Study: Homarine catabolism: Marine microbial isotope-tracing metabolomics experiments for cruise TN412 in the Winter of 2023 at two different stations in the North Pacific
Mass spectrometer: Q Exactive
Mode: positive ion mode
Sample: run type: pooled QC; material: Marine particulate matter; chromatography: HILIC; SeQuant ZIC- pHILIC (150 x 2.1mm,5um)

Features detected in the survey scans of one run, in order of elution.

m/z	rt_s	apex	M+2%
112.421	198	5.1e4	-
138.066	198	3.3e4	-
97.992	198	2.9e4	-
181.123	198	2.4e4	-
231.251	199	4.6e4	-
400.992	199	3.1e4	-
484.899	199	2.9e4	-
215.088	199	2.8e4	-
460.270	199	2.7e4	-
65.027	199	2.7e4	-
138.055	199	2.6e4	-
252.144	200	1.3e5	-
110.097	200	9.0e4	-
257.100	200	5.5e4	-
338.181	200	2.3e4	-
235.118	201	1.3e5	-
111.044	201	3.5e4	-
97.077	201	3.3e4	-
108.081	201	3.1e4	-
114.113	201	2.8e4	-
300.202	201	2.5e4	-
173.081	202	1.8e5	-
155.118	202	7.1e4	-
155.070	202	3.9e4	-
153.091	202	2.8e4	-
62.061	203	8.1e4	-
474.201	203	3.2e4	-
107.086	203	2.5e4	-
77.039	203	2.5e4	-
218.111	204	3.8e4	-
223.097	204	2.5e4	-
99.092	204	2.3e4	-
113.110	205	2.0e5	-
203.139	205	3.1e4	-
279.159	205	2.9e4	-
216.096	205	2.8e4	-
84.081	205	2.7e4	-
162.113	206	3.0e4	-
92.058	206	2.6e4	-
174.113	207	3.8e4	-
122.097	207	3.1e4	-
159.031	208	3.0e4	-
110.072	208	2.3e4	-
113.110	209	1.9e5	-
233.186	209	5.6e4	-
105.045	209	4.6e4	-
124.112	209	3.5e4	-
462.916	209	2.7e4	-
315.301	209	2.2e4	-
400.916	210	4.8e4	-
87.056	210	4.0e4	-
163.076	210	3.3e4	-
233.112	210	2.9e4	-
217.089	210	2.3e4	-
164.136	211	3.3e4	-
230.140	211	3.3e4	-
151.116	211	2.8e4	-
242.223	212	3.4e4	-
109.102	212	3.4e4	-
239.149	212	2.8e4	-
473.198	213	1.4e5	-
141.113	213	3.7e4	-
296.918	213	2.9e4	-
244.191	214	2.7e4	-
99.056	215	8.5e4	-
112.201	215	3.5e4	-
314.180	215	2.9e4	-
110.061	215	2.4e4	-
156.063	216	2.9e4	-
62.061	217	8.8e4	-
105.045	217	5.1e4	-
73.077	217	3.1e4	-
460.270	217	2.4e4	-
102.128	218	2.8e4	-
106.087	218	1.4e5	-
107.086	218	2.8e4	-
340.348	218	2.3e4	-
112.421	219	5.6e4	-
228.123	219	2.8e4	-
84.064	220	7.2e4	-
250.051	220	2.8e4	-
112.025	220	2.6e4	-
111.067	221	2.3e4	-
65.027	222	2.4e4	-
84.058	222	2.2e4	-
160.097	223	5.8e4	-
312.202	223	3.7e4	-
212.149	223	2.3e4	-
203.139	223	2.3e4	-
249.133	224	1.2e5	-
99.045	224	6.5e4	-
112.200	224	3.6e4	-
96.081	226	9.6e4	-
162.113	226	2.6e4	-
167.107	226	2.4e4	-
318.028	227	3.8e4	-
239.148	227	2.8e4	-
145.986	228	2.9e4	-
355.368	228	2.2e4	-
296.918	229	3.0e4	-
